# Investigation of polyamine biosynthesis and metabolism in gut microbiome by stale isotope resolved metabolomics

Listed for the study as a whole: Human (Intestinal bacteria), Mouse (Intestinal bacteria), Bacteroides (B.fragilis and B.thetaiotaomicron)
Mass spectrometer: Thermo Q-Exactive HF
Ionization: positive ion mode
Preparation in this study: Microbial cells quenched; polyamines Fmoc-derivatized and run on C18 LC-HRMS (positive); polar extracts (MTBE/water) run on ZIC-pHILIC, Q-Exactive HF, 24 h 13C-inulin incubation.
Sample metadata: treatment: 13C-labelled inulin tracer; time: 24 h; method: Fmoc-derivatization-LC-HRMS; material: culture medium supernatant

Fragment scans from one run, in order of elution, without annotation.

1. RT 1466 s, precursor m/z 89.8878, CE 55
         mz  norm. int.
     81.780         100
     80.655          95

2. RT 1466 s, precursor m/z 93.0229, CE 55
         mz  norm. int.
     63.193         100
     89.006          96
     64.756          83
     53.257          79

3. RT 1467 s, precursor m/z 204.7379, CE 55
         mz  norm. int.
    199.229         100
     92.926          86
    162.886          86
    148.138          84

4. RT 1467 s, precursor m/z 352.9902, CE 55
         mz  norm. int.
    349.416         100
    305.684          86
    316.756          84
    164.970          82
    191.108          81
    202.196          80
     56.971          73
     68.010          72

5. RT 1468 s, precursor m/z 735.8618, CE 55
         mz  norm. int.
    665.305         100
    278.161          90
    578.172          88
     97.064          86
     84.968          85

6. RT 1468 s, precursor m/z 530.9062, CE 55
         mz  norm. int.
    493.116         100
    292.178          89
    493.871          84
    223.005          83
     90.116          82
    109.850          78
     63.978          70
     59.078          61

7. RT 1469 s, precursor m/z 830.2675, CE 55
         mz  norm. int.
     89.021         100
    509.335          97
    567.462          95
    512.065          94
    217.270          94
    544.551          90
    150.152          84
    299.869          82

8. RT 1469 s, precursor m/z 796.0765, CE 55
         mz  norm. int.
    506.401         100
    307.211          95
    710.462          87
    314.668          84

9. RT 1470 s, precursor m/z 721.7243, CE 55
         mz  norm. int.
    647.202         100
    425.001          94
     91.983          86
     76.000          86
     57.993          69

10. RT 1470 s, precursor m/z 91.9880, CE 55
         mz  norm. int.
     59.457         100
     79.803          89
     52.330          80
     52.338          78

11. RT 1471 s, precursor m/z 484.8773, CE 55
         mz  norm. int.
    241.377         100
    179.312         100
     69.769          96
     59.142          86
    198.548          86
     78.441          83
     90.915          81
    127.484          79
     69.979          78
     72.073          71
     65.600          68

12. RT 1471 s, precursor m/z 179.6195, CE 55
         mz  norm. int.
    169.073         100
    119.149          97
    130.038          93
     94.997          91
     55.057          88

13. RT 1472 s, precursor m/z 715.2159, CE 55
         mz  norm. int.
    155.098         100
    278.716          96
    403.853          92
    173.875          87
     75.949          85
     53.077          72
     51.072          71

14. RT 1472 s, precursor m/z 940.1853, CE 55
         mz  norm. int.
    143.668         100
    205.562          93
    448.139          88
    130.953          83
     86.623          80
    103.696          78

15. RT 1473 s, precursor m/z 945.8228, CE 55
         mz  norm. int.
    688.873         100
    505.150          98
     75.966          95
    730.566          88
    124.104          86
    295.334          81
    123.937          80
    109.136          77

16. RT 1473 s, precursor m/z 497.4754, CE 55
         mz  norm. int.
     52.312         100
    423.584         100
    159.540          98
    132.741          96
    109.253          88
     53.615          84
     96.006          82
     52.043          79

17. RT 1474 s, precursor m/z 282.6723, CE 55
         mz  norm. int.
    237.006         100
     90.171          91
     60.832          89
     65.358          85
     72.928          84
     50.940          80
     61.734          79

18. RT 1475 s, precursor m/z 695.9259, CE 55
         mz  norm. int.
     87.494         100
    520.932          93
    268.693          87
    324.575          83
     83.078          83
    406.368          81
    145.225          76

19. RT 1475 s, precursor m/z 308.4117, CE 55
         mz  norm. int.
    197.624         100
    158.843          97
    238.570          95
    183.085          89
    147.488          83
    129.055          83
     93.220          81
     80.802          76

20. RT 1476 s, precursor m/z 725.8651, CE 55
         mz  norm. int.
    546.079         100
    253.023          99
     76.048          96
    642.469          96
    161.021          89
    547.812          83
     76.907          82
     84.946          78
     61.015          73

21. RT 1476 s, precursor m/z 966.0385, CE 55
         mz  norm. int.
    382.638         100
    105.663          84
    277.283          83
     91.250          83

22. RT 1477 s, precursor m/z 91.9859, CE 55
         mz  norm. int.
     77.089         100
     59.802          93

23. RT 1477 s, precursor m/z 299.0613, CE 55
         mz  norm. int.
    239.996         100
     66.845          84
     50.533          80
     62.371          72

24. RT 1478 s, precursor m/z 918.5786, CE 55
         mz  norm. int.
    731.289         100
    899.299          98
    280.233          91
    611.758          84
    739.293          79
    658.099          77
    790.906          76
    493.435          75
    406.974          75
    428.171          70

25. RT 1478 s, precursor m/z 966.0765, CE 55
         mz  norm. int.
    497.285         100
    537.497          90
    657.560          81
    127.095          79
    465.393          77
    166.177          76
     80.111          75
    136.046          71

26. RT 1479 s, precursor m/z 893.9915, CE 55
         mz  norm. int.
    438.638         100
    106.425          91
    176.583          85
     82.417          83

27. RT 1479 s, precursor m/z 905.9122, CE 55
         mz  norm. int.
    348.809         100
    576.217          88
    642.507          88
    453.101          87
    489.066          86
    277.730          86
    443.239          81
     82.932          79
    162.999          77

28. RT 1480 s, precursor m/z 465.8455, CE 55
         mz  norm. int.
    183.153         100
     69.045          99
     88.929          96
    110.070          92
    110.898          92
     64.903          87
     63.917          85

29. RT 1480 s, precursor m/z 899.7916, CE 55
         mz  norm. int.
    808.806         100
    303.160          90
    767.541          86
    310.679          85

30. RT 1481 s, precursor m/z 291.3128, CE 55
         mz  norm. int.
    285.964         100
    157.743          97
     94.577          90
     80.826          87
     58.747          87
    139.131          85
     57.565          85
     90.637          82
     51.231          69
     54.144          67

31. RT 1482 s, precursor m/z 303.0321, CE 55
         mz  norm. int.
    237.300         100
     74.057          99
    157.021          96
     79.888          85
     56.962          83

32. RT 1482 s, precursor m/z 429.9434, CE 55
         mz  norm. int.
    249.224         100
    319.777          95
     90.099          83
    226.100          80
    205.914          80
    393.149          79
    215.185          77
     79.971          76
     60.049          75
     95.011          68

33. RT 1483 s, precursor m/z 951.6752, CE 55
         mz  norm. int.
     84.977         100
    530.104         100
    111.034          96
     85.069          88

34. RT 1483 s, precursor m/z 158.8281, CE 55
         mz  norm. int.
     88.653         100
     52.346          83

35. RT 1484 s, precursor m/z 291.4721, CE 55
         mz  norm. int.
    143.470         100
    233.739          93
    141.469          91
    105.641          87
     87.574          72
     62.477          71
     64.617          70
     53.272          69
     67.782          67

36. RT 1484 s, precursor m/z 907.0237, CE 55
         mz  norm. int.
    298.750         100
    119.177          91
    143.105          90
    215.594          89
    169.388          85
     87.687          83
     90.078          81
     69.185          77
     75.321          70

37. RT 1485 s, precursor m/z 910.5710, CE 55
         mz  norm. int.
    306.876         100
    477.707          97
    612.055          93
    127.041          92
     76.935          91
    166.185          90
    323.308          85

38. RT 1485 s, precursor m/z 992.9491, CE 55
         mz  norm. int.
    733.095         100
    810.989          89
    497.085          87
    457.793          78

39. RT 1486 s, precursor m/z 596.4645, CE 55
         mz  norm. int.
    393.481         100
    535.786         100
    405.072          97
    180.139          96
    131.111          91
    156.953          90
    183.821          84
    107.099          82
     54.004          72
     55.933          67

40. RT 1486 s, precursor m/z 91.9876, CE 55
         mz  norm. int.
     64.050         100
     83.100          86
     62.025          84
     56.910          80

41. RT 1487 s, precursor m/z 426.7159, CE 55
         mz  norm. int.
    273.329         100
    296.756          95
    220.576          94
    168.451          92
    168.688          87
    150.137          83
     61.101          78

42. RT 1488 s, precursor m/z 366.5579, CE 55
         mz  norm. int.
     88.789         100
     71.499          91
    114.627          89
     85.183          87
    101.355          83
    112.616          83
    116.963          81
     98.312          80
     52.820          79
     54.201          78
     56.535          70

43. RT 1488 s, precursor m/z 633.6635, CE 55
         mz  norm. int.
    520.917         100
    471.525          88
    436.907          85
    245.512          83
    156.673          78
    233.368          73
    133.610          73
     61.174          69
     61.276          65

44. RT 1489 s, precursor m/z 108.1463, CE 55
         mz  norm. int.
     70.168         100
     50.320          88

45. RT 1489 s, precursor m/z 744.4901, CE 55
         mz  norm. int.
    644.773         100
    409.320          91
     81.928          88
     85.992          86

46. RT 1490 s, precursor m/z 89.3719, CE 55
         mz  norm. int.
     61.973         100
     55.563          95
     61.819          89

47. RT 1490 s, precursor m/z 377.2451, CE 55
         mz  norm. int.
    179.367         100
     82.543          93
     78.108          85
     58.204          83
     54.060          82
     50.416          71

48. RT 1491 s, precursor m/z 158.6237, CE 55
         mz  norm. int.
    151.995         100
     95.993          97
     56.452          90
     52.855          86
     63.053          83

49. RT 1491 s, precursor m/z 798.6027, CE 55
         mz  norm. int.
    485.870         100
    732.052          88
    746.280          81
    568.928          75
    148.051          65
     56.023          61

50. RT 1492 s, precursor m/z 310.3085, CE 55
         mz  norm. int.
     86.500         100
     87.597          89
    124.121          85
     72.516          84
     64.363          83
    199.798          77
    154.839          75
     55.842          73

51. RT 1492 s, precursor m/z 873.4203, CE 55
         mz  norm. int.
    607.138         100
     79.053          93
    269.063          84
     85.985          76
